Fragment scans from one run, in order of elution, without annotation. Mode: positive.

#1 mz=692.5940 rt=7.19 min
ABUNDANT, over 30%:
551.5043 552.5069
LESS ABUNDANT, 10 to 30%:
553.5089
LOW ABUNDANCE, up to 10%:
239.2372 314.2857 435.4549 518.9075 577.3433 614.2589 648.2899

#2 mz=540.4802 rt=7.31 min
ABUNDANT, over 30%:
169.0860 270.2797 271.2843 300.0894 509.3185 525.3077 527.3270
LESS ABUNDANT, 10 to 30%:
197.0795 298.1814 313.0945

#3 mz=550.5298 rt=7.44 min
ABUNDANT, over 30%:
219.1736 270.2785 548.4634
LESS ABUNDANT, 10 to 30%:
220.1758 529.3492 547.3444
LOW ABUNDANCE, up to 10%:
174.9528 226.9526 535.3298 547.4490

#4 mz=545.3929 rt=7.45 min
ABUNDANT, over 30%:
259.1673 270.2803 509.3127 527.3276 528.3320
LESS ABUNDANT, 10 to 30%:
219.1730 300.0896 313.0970 341.1305 543.3198

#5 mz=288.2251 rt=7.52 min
ABUNDANT, over 30%:
175.0621 186.0530 286.1805
LESS ABUNDANT, 10 to 30%:
107.8730 176.0660 184.8907 235.1239 258.1512 273.2185 286.3089

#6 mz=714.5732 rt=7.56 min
ABUNDANT, over 30%:
577.5178
LESS ABUNDANT, 10 to 30%:
93.0746 282.2763 313.2774 578.5161 711.4201
LOW ABUNDANCE, up to 10%:
95.0856 151.1452 179.1784 478.8266

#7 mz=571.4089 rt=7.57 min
ABUNDANT, over 30%:
553.3389 569.3360
LESS ABUNDANT, 10 to 30%:
184.0801 313.0916 327.1123 329.0952 535.3293 551.3202 552.3325 554.3414

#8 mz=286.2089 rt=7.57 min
ABUNDANT, over 30%:
122.8569 123.0466 124.0817 157.0505 158.0595 169.0558 187.1564 188.0698 251.1368 268.2646

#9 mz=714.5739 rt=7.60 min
ABUNDANT, over 30%:
577.5154 711.4246
LESS ABUNDANT, 10 to 30%:
97.1044 109.1000 239.2404 282.2804 521.2183 578.2485 578.5235
LOW ABUNDANCE, up to 10%:
671.4951

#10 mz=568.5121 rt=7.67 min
ABUNDANT, over 30%:
300.0840 312.0910 313.0954 341.1278 411.2041 424.2132 465.2508 535.3298 551.3317 553.3395

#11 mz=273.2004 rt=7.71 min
ABUNDANT, over 30%:
120.0421 121.8687 151.0523 158.0636 158.9607 159.0483 246.9232 255.0969 271.0803 271.2795

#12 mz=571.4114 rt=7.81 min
ABUNDANT, over 30%:
553.3404 554.3408 569.3239
LESS ABUNDANT, 10 to 30%:
298.3045 301.0942 313.0967 411.2070 535.3300 551.3226 552.3365

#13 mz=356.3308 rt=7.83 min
ABUNDANT, over 30%:
338.3401
LESS ABUNDANT, 10 to 30%:
128.1075 247.2448 308.1349 311.1888 321.3137 322.3160 339.3464
LOW ABUNDANCE, up to 10%:
165.1613 321.3594

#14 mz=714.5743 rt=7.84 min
ABUNDANT, over 30%:
577.5177
LESS ABUNDANT, 10 to 30%:
137.1395 265.2521 282.2796 299.1971 339.2885 576.4349 578.5193 711.4210
LOW ABUNDANCE, up to 10%:
257.2491

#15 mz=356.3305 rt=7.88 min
ABUNDANT, over 30%:
338.3357
LESS ABUNDANT, 10 to 30%:
96.8809 121.1010 151.1574 157.1153 178.9174 280.2790 308.1457 315.9046 350.7252

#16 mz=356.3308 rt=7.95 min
ABUNDANT, over 30%:
338.3385 339.3468
LESS ABUNDANT, 10 to 30%:
95.0855 123.1216 184.1745 239.1900 295.1962 313.1475 338.3791 354.3115

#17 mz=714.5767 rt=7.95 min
ABUNDANT, over 30%:
577.5172
LESS ABUNDANT, 10 to 30%:
265.2525 578.5251 712.4339
LOW ABUNDANCE, up to 10%:
120.9697 123.1260 125.1344 151.1500 242.9279 436.2759

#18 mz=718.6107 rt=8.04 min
ABUNDANT, over 30%:
577.5176 578.5187
LESS ABUNDANT, 10 to 30%:
579.5178
LOW ABUNDANCE, up to 10%:
121.1008 135.1206 247.2451 282.2748 313.2737 339.2865 714.5182

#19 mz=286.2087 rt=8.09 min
ABUNDANT, over 30%:
111.1195 175.0647 177.0728 182.0585 184.0857 186.0542 220.1289 221.1249 224.0995 241.1793

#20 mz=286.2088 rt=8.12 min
ABUNDANT, over 30%:
53.0240 68.0568 146.0587 148.0474 157.0492 175.0607 186.0573 255.0715 268.1493 284.2613

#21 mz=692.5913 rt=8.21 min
ABUNDANT, over 30%:
551.5001 552.5049
LESS ABUNDANT, 10 to 30%:
549.4810 553.5129
LOW ABUNDANCE, up to 10%:
282.2774 313.2729 361.1268 364.2302 437.1221 475.2200

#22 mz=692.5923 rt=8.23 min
ABUNDANT, over 30%:
551.5023 552.5060
LESS ABUNDANT, 10 to 30%:
553.5012
LOW ABUNDANCE, up to 10%:
239.2355 313.2710 335.2244 548.5235 551.5966 637.3088 659.2775

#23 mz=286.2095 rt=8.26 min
ABUNDANT, over 30%:
175.0641 186.0563 244.1329
LESS ABUNDANT, 10 to 30%:
107.0707 159.0517 168.9937 178.0696 204.0981 246.2421 250.1572

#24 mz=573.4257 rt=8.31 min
ABUNDANT, over 30%:
300.0889 313.0962 535.3303 536.3271 537.3387 538.3462 553.3399 555.3583 556.3585 571.3508

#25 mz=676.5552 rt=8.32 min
ABUNDANT, over 30%:
226.9520 270.9724 323.2671 380.9777 389.1298 535.4735 545.3005 581.2411 601.3730 637.2953

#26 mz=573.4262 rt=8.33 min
ABUNDANT, over 30%:
537.3492 555.3577 556.3609 571.3530
LESS ABUNDANT, 10 to 30%:
301.0971 313.1007 411.2053 535.3240 553.3389 554.3452

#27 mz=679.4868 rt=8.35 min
ABUNDANT, over 30%:
393.0837 535.4766 581.2305 637.3140 638.3020 639.2993 677.4042
LESS ABUNDANT, 10 to 30%:
323.1844 377.2262 508.4378

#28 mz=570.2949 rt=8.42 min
ABUNDANT, over 30%:
300.0895 301.1024 313.0968 411.2061 425.2318 535.3270 537.3497 554.3407 555.3572 556.3580

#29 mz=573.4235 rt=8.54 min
ABUNDANT, over 30%:
537.3503 555.3563 556.3575
LESS ABUNDANT, 10 to 30%:
301.0934 313.0959 327.1115 341.1229 413.2191 538.3483 539.3626

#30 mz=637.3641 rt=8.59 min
ABUNDANT, over 30%:
239.0505 337.0226 393.0855 394.0878 469.1199 525.1836 581.2408
LESS ABUNDANT, 10 to 30%:
169.0860 339.2142 583.2390

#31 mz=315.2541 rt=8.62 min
ABUNDANT, over 30%:
95.0886 151.1175 177.1063 212.2529 220.2285 276.9518 296.3340 313.2093 313.3115 313.3618

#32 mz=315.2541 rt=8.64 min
ABUNDANT, over 30%:
134.9958 163.9178 175.0673 176.0618 252.2693 257.2457 265.9537 294.1985 296.3335 313.2054

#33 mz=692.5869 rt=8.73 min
ABUNDANT, over 30%:
549.4911 551.5015
LESS ABUNDANT, 10 to 30%:
550.4919 552.5046
LOW ABUNDANCE, up to 10%:
282.2810 283.2780 547.4722 548.4896 553.5090 690.4971

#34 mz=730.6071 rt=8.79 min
ABUNDANT, over 30%:
184.0730
LESS ABUNDANT, 10 to 30%:
64.0075 137.9076 185.0762 415.2256 589.5184 591.5260 634.8494 727.4595 728.4653

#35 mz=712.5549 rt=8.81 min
ABUNDANT, over 30%:
120.9646 164.0077 190.0464 334.1530 549.4880 550.4926 571.4630 573.4695 577.5268 710.4601

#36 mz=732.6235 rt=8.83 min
ABUNDANT, over 30%:
184.0734 730.5391
LESS ABUNDANT, 10 to 30%:
475.2234
LOW ABUNDANCE, up to 10%:
124.9997 183.8197 185.0762 550.4937 573.8016 589.5176 591.5311

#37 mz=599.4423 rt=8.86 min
ABUNDANT, over 30%:
300.0910 313.0972 321.2087 383.1725 440.2504 467.2638 563.3632 564.3793 581.3723 596.3932

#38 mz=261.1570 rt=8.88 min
ABUNDANT, over 30%:
88.8737 131.0710 143.1053 175.0597 176.0655 202.9326 224.0379 227.1579 249.9068 259.0836

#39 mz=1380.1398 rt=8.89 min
ABUNDANT, over 30%:
549.4866 550.4890 551.4975
LESS ABUNDANT, 10 to 30%:
577.5171 690.5074 712.4941 713.4940 1377.9709
LOW ABUNDANCE, up to 10%:
686.4702 692.5091

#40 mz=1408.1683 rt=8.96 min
ABUNDANT, over 30%:
549.4911 550.4885 575.5045 577.5214
LESS ABUNDANT, 10 to 30%:
551.5007 552.4956 576.5064 578.5249 579.5256 716.5287

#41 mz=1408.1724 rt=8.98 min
ABUNDANT, over 30%:
549.4865 550.4885 575.5035 577.5165
LESS ABUNDANT, 10 to 30%:
551.4917 576.5109 579.5186 690.5024 712.4810 1406.0349

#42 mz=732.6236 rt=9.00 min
ABUNDANT, over 30%:
184.0728
LESS ABUNDANT, 10 to 30%:
140.8433 183.9674 185.0784 185.9904 413.2040 415.2242 589.5176 728.4732 729.4515

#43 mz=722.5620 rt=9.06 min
ABUNDANT, over 30%:
577.5170 578.5216 579.5245 718.5368 719.5397
LESS ABUNDANT, 10 to 30%:
239.2329 550.4904 576.5034
LOW ABUNDANCE, up to 10%:
163.1434 247.2443

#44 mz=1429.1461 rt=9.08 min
ABUNDANT, over 30%:
575.5020 576.5088 738.4995
LESS ABUNDANT, 10 to 30%:
55.9943 577.5164 712.4863 713.4886 717.5252 734.4658 739.5095

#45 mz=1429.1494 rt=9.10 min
ABUNDANT, over 30%:
575.5018 576.5062
LESS ABUNDANT, 10 to 30%:
577.5117 712.4909 716.5221 738.5063
LOW ABUNDANCE, up to 10%:
164.0073 713.4925 714.4826 739.5112

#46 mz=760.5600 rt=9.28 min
ABUNDANT, over 30%:
167.9814 184.0739 758.5699
LESS ABUNDANT, 10 to 30%:
136.0465 185.0742 185.9919 299.1967 327.2267
LOW ABUNDANCE, up to 10%:
188.0022 523.4794

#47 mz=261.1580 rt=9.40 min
ABUNDANT, over 30%:
146.0577 158.0568 158.9109 175.0647 176.0661 188.0691 199.1284 217.1449 254.2296 259.0738

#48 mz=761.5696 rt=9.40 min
ABUNDANT, over 30%:
184.0733 758.0156 758.5718 759.5791
LESS ABUNDANT, 10 to 30%:
167.9791 385.2368 441.2314 478.2208 479.1395 757.5042

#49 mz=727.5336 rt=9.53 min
ABUNDANT, over 30%:
184.0731
LESS ABUNDANT, 10 to 30%:
273.1840
LOW ABUNDANCE, up to 10%:
124.9967 226.9531 286.9988 351.9641 416.2171 454.2896 473.7772 657.2130

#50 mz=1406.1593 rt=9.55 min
ABUNDANT, over 30%:
549.4814 550.4874 575.5006
LESS ABUNDANT, 10 to 30%:
549.4212 576.5046 577.5103 578.5137 690.5004
LOW ABUNDANCE, up to 10%:
760.4775 1401.9919

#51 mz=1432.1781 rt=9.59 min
ABUNDANT, over 30%:
575.5003 576.5085
LESS ABUNDANT, 10 to 30%:
577.5143 716.5245
LOW ABUNDANCE, up to 10%:
280.2692 576.1758 578.5220 714.4935 717.5309 760.4875

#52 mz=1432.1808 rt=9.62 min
ABUNDANT, over 30%:
575.5041 576.5081
LESS ABUNDANT, 10 to 30%:
577.5126 716.5201
LOW ABUNDANCE, up to 10%:
480.3040 578.5152 712.4705 714.5039 738.4807 1427.9998

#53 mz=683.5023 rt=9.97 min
ABUNDANT, over 30%:
134.0599 150.1001 164.0029 177.1098 347.2303 368.1290 435.2813 496.2810 605.6165 658.3964

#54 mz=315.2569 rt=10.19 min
ABUNDANT, over 30%:
106.0682 190.0475 190.8108 233.9856 245.0723 255.7993 257.1790 313.1610 313.2068 313.3511

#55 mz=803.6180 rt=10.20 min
ABUNDANT, over 30%:
413.2679 414.2739
LESS ABUNDANT, 10 to 30%:
301.1406 415.2757 563.5038 564.5042 734.4769 735.4833 801.7134
LOW ABUNDANCE, up to 10%:
736.4798

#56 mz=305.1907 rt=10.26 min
ABUNDANT, over 30%:
111.1419 113.0802 178.1070 235.1779 240.2183 261.9147 277.0568 303.1558 303.1807 303.2922

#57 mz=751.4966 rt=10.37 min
ABUNDANT, over 30%:
709.5177 710.5234 711.5211
LESS ABUNDANT, 10 to 30%:
577.6309 585.5125 693.4890 694.4749 695.4798 697.6090 712.5180

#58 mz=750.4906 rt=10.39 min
ABUNDANT, over 30%:
709.5001 710.5043 711.5029
LESS ABUNDANT, 10 to 30%:
226.9870 335.1190 577.6137 605.7498 693.4709 712.5067 746.6882

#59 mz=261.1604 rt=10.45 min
ABUNDANT, over 30%:
175.0795 188.0904 259.1002 259.1384 259.1696
LESS ABUNDANT, 10 to 30%:
62.9753 113.8777 133.0634 160.0897 248.1765

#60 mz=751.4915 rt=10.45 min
ABUNDANT, over 30%:
709.4432 710.4454 711.4405
LESS ABUNDANT, 10 to 30%:
235.1747 301.2368 546.3447 695.4194 712.4448
LOW ABUNDANCE, up to 10%:
226.9680 708.9752

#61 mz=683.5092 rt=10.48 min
ABUNDANT, over 30%:
151.1596 240.1283 301.3026 337.8572 441.3291 495.2859 496.2862 547.5025 666.6724 681.5272

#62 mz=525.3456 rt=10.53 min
ABUNDANT, over 30%:
210.1272 270.2901 271.3006 283.2760 395.2718 507.5678 522.5432 522.6154 523.2950
LESS ABUNDANT, 10 to 30%:
486.4763

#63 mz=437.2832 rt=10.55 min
ABUNDANT, over 30%:
135.0148 184.9152 203.1508 228.2341 243.1395 245.1324 253.9013 435.2848 435.3236 435.3678

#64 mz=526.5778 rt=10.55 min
ABUNDANT, over 30%:
270.3149 283.2968 526.5833
LESS ABUNDANT, 10 to 30%:
97.1137 252.9004 269.8154 303.1468 336.1458 437.8931 518.8827

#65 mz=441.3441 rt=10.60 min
ABUNDANT, over 30%:
101.0943 154.8325 176.9958 259.1553 261.1773 364.6870 410.2957 425.3675 438.3051 439.3032

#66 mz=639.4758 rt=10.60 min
ABUNDANT, over 30%:
135.0238 135.1048 226.9806 227.2565 227.9980 261.1226 284.3147 292.0250 381.0505 433.0323

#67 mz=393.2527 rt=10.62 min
ABUNDANT, over 30%:
141.1029 144.0156 160.0738 208.9476 257.1228 266.0014 272.0158 305.2955 353.7853 377.3900

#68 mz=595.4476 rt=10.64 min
ABUNDANT, over 30%:
166.1236 173.1059 283.3290 350.7197 470.3395 481.3605 499.0081 525.3736 575.6119 593.5234

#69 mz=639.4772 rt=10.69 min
ABUNDANT, over 30%:
170.9467 200.1963 283.2984 495.5186 496.5101 553.3928 569.4042 636.5486 636.5845 637.5030

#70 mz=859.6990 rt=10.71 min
ABUNDANT, over 30%:
441.3638
LESS ABUNDANT, 10 to 30%:
442.3681
LOW ABUNDANCE, up to 10%:
184.1014 293.7504 315.2030 331.3387 439.4517 443.3732 457.3670 855.6957

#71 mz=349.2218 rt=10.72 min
ABUNDANT, over 30%:
80.0434 139.8496 142.1414 160.1557 177.1381 216.8018 279.2122 331.3170 347.1508 347.3486

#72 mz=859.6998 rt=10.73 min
ABUNDANT, over 30%:
441.3688 442.3723
LESS ABUNDANT, 10 to 30%:
443.3727
LOW ABUNDANCE, up to 10%:
199.0016 226.9852 227.0142 315.2058 442.1853 482.3955 857.6840

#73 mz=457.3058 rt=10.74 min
ABUNDANT, over 30%:
147.1392 191.0875 216.9967 261.1684 376.1717 388.9931 431.9286 434.2631 441.3893 455.3484

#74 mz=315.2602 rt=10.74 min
ABUNDANT, over 30%:
147.0908 163.1268 175.0480 191.1233 223.0027 258.1962 274.2390 293.1184 313.1132 313.2740

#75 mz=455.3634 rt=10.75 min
ABUNDANT, over 30%:
134.0491 147.1412 215.2123 348.1487 432.2425 434.2584 435.2636 453.2808 453.3517 455.3591

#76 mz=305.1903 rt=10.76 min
ABUNDANT, over 30%:
54.9239 203.1300 271.2722 303.1573 303.1885
LESS ABUNDANT, 10 to 30%:
93.9434 112.8797 173.8945 192.9630 214.9707

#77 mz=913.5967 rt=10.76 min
ABUNDANT, over 30%:
226.9923 592.4527 746.6158 748.6312 760.6142 776.5801 812.5773 813.5850 814.5818 815.5602

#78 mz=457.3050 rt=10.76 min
ABUNDANT, over 30%:
65.0897 119.1069 147.1413 177.1476 377.2681 432.2394 434.2645 455.2501 455.3535 455.3974

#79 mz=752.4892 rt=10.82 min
ABUNDANT, over 30%:
709.4360 710.4392 711.4350 712.4314
LESS ABUNDANT, 10 to 30%:
693.4105
LOW ABUNDANCE, up to 10%:
441.3346 696.3954 713.4379 749.5469 750.4625

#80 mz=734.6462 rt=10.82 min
ABUNDANT, over 30%:
164.0215 184.0873 185.0923 413.2361 575.5477 576.5352 591.5872 597.5330 732.4998
LESS ABUNDANT, 10 to 30%:
598.5236

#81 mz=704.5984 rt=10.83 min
ABUNDANT, over 30%:
563.5390
LESS ABUNDANT, 10 to 30%:
158.9750 269.2874 430.9436 431.9388 495.2971 561.5110 564.5452 700.5473 701.4502

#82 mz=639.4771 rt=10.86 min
ABUNDANT, over 30%:
177.1425 200.8901 226.9907 247.2393 271.8783 341.3431 420.9363 458.3398 569.3988 588.4603

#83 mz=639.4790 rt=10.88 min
ABUNDANT, over 30%:
171.0909 202.1135 256.2721 364.9466 427.3421 569.4103 570.4064 573.4641 633.5418 637.4819

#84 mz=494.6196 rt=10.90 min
ABUNDANT, over 30%:
226.9862 455.3849 479.8524
LESS ABUNDANT, 10 to 30%:
90.9887 173.1860 196.1149 289.1914 295.2953 376.8248 427.3413

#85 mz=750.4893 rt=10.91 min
ABUNDANT, over 30%:
709.4929 710.4942 711.4913
LESS ABUNDANT, 10 to 30%:
695.4559 712.4991 748.6137
LOW ABUNDANCE, up to 10%:
286.2159 548.8318 653.4305 693.4658

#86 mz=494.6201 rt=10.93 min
ABUNDANT, over 30%:
156.9720 157.0419 226.9885 243.1975 279.1641 355.9703 362.9847 373.2647 405.0536 423.6644

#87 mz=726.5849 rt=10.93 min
ABUNDANT, over 30%:
146.0211 158.9854 164.0327 413.2645 563.5961 685.5422 686.5549 706.5850 722.6233 723.6132

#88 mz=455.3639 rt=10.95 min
ABUNDANT, over 30%:
91.0700 116.1150 148.1391 175.0443 372.7094 374.1513 441.4106 453.2969 453.3600 453.4693

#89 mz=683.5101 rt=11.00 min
ABUNDANT, over 30%:
547.5536 680.5455 681.5121 681.5583
LESS ABUNDANT, 10 to 30%:
237.2553 266.0042 283.1643 449.4577 638.1709 680.5098

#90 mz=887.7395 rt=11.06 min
ABUNDANT, over 30%:
455.3784 456.3800
LESS ABUNDANT, 10 to 30%:
332.9556 457.3884 471.3521 497.5398 661.4431 784.1817 885.7110 887.7489

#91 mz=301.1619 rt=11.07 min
ABUNDANT, over 30%:
133.1028 154.0838 171.0953 172.1354 179.0033 233.0314 283.2112 299.1543 299.1900 299.2238

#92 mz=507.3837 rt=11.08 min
ABUNDANT, over 30%:
130.0077 255.1890 437.2998 441.3598 460.3598 493.3743 505.4905 505.6155
LESS ABUNDANT, 10 to 30%:
165.1153 503.4046

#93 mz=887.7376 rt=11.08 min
ABUNDANT, over 30%:
455.3830 456.3872
LESS ABUNDANT, 10 to 30%:
362.9797 457.3336
LOW ABUNDANCE, up to 10%:
111.0984 287.2468 448.3105 455.7265 683.9727 690.6552

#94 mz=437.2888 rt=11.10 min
ABUNDANT, over 30%:
155.1641 179.0554 192.2101 236.1995 281.2000 345.1257 348.2082 378.2829 435.3315 435.4043

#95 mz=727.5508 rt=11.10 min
ABUNDANT, over 30%:
306.2561 590.6142 685.5358 686.5420 687.5302
LESS ABUNDANT, 10 to 30%:
184.0953 458.9916 603.4251 641.4575 724.6323

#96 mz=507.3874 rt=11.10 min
ABUNDANT, over 30%:
155.0893 177.7876 209.1531 320.2151 361.2646 437.2982 441.3615 451.2942 454.2803 505.4161

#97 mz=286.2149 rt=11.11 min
ABUNDANT, over 30%:
93.0695 133.1045 175.0903 186.0830 189.1054 216.9452 217.1357 274.1904 284.2077
LESS ABUNDANT, 10 to 30%:
268.2949

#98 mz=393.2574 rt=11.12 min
ABUNDANT, over 30%:
149.0449 149.1564 189.1145 223.0524 227.2353 305.1407 315.8766 376.6996 389.6776 389.9290

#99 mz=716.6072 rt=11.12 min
ABUNDANT, over 30%:
575.5881 576.5958 577.6040
LESS ABUNDANT, 10 to 30%:
98.0925 237.2568 273.2310 467.3743 579.6290 713.5948 714.5525

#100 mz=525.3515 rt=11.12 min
ABUNDANT, over 30%:
281.9859 455.3832 522.6727 523.3597 523.4731 523.6891
LESS ABUNDANT, 10 to 30%:
144.0991 338.3810 455.8317 457.3873

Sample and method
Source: Pseudomonas
MS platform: maXis
Preparation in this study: Bacterial cultures extracted with ethyl acetate or methanol; LC-MS on a maXis qTOF.
Extract: ethyl acetate
Study: Pseudomonas Isolates HumanLung CF
